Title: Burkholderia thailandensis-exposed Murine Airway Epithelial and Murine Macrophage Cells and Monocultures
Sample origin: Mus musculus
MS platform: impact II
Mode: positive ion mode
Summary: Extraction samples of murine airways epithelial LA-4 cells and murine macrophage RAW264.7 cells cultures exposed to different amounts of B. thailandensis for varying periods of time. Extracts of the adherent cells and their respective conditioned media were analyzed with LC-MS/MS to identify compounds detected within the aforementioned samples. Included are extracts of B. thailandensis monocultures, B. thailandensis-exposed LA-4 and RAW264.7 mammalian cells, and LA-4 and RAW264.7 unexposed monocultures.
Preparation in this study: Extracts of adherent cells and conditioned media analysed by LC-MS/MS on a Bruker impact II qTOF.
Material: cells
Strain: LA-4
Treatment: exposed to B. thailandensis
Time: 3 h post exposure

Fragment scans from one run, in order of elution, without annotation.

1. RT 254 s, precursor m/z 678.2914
40-100%:
147.0915, 678.2901
10-40%:
359.0999

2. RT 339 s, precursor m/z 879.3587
40-100%:
879.3589
10-40%:
526.1371, 868.3705
0-10%:
175.1078, 289.1505

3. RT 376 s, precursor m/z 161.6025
40-100%:
114.0370, 160.0429
10-40%:
87.0264
0-10%:
142.0324

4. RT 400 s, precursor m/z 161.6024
40-100%:
114.0372, 160.0430
10-40%:
87.0263
0-10%:
70.0654, 142.0329

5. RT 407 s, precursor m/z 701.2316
40-100%:
160.0427, 367.1317
10-40%:
90.0550, 217.0639, 220.0425, 335.1067
0-10%:
114.0371, 176.0703, 234.0577

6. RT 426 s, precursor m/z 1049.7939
40-100%:
1049.7922
10-40%:
173.1285, 999.7637
0-10%:
995.2589

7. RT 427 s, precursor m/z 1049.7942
40-100%:
1049.7928
10-40%:
173.1279, 999.7659
0-10%:
201.1238, 416.2131

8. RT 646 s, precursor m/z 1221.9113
40-100%:
312.1180, 441.1609
10-40%:
102.0544, 183.0768, 201.1241, 259.0923, 288.1562, 385.2301, 755.3244

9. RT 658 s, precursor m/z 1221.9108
40-100%:
216.0978, 288.1556, 312.1193, 441.1629
10-40%:
102.0555, 201.1227, 385.2314

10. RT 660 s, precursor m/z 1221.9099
40-100%:
312.1180, 441.1624
10-40%:
102.0555, 201.1251, 329.1804, 528.1932

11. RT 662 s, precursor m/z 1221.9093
40-100%:
259.0939, 288.1555, 312.1192, 329.1808, 441.1641
10-40%:
102.0550, 201.1225

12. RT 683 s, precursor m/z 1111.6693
40-100%:
104.1066, 184.0729, 544.3395, 568.3391, 1111.6689
10-40%:
507.2481, 566.3213, 1109.6514
0-10%:
526.3297, 550.3276

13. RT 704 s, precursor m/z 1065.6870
40-100%:
104.1066, 184.0730, 496.3397, 570.3547, 1065.6866
0-10%:
478.3296

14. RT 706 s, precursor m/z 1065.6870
40-100%:
104.1069, 184.0736, 496.3412, 570.3564, 1065.6891
0-10%:
1063.6709

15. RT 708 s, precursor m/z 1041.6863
40-100%:
104.1067, 184.0731, 496.3398, 546.3564, 1041.6875
0-10%:
518.3215, 1039.6682

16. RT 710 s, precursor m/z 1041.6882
40-100%:
104.1067, 184.0731, 496.3402, 546.3563, 1041.6860
0-10%:
478.3288, 518.3233

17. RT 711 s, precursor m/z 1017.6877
40-100%:
184.0730
10-40%:
104.1067, 496.3391, 1017.6865
0-10%:
522.3563, 1014.6569

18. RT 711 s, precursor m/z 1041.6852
40-100%:
104.1067, 184.0732
10-40%:
496.3401, 546.3562, 1039.6693, 1041.6843
0-10%:
459.2487, 485.2630, 518.3229, 522.3551

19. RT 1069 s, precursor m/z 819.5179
40-100%:
184.0737, 429.2408
0-10%:
86.0967

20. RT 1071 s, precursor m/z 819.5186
40-100%:
184.0735, 429.2403
0-10%:
86.0965

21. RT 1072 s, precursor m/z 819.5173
40-100%:
184.0736, 429.2406
0-10%:
86.0964

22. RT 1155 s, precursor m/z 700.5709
40-100%:
184.0730
10-40%:
264.2685
0-10%:
86.0962, 124.9998, 520.5067, 682.5603

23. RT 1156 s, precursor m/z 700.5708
40-100%:
184.0732
10-40%:
264.2684
0-10%:
86.0964, 124.9993, 520.5088, 682.5596

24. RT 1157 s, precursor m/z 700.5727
40-100%:
184.0730
10-40%:
264.2682
0-10%:
86.0962, 124.9995, 520.5072, 682.5598

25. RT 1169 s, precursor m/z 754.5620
40-100%:
184.0732
10-40%:
725.5544
0-10%:
573.4842

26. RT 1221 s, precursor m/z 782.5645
40-100%:
184.0732
10-40%:
146.9817, 782.5634
0-10%:
86.0962, 780.5507

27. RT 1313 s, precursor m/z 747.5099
40-100%:
184.0731
10-40%:
120.9655, 747.5112
0-10%:
81.0696, 95.0852, 279.2680

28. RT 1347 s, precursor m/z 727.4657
40-100%:
685.4333
10-40%:
184.0730, 725.5518
0-10%:
542.4891

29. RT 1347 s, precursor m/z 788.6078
40-100%:
184.0730
10-40%:
124.0867, 788.6141
0-10%:
125.0893, 786.5953
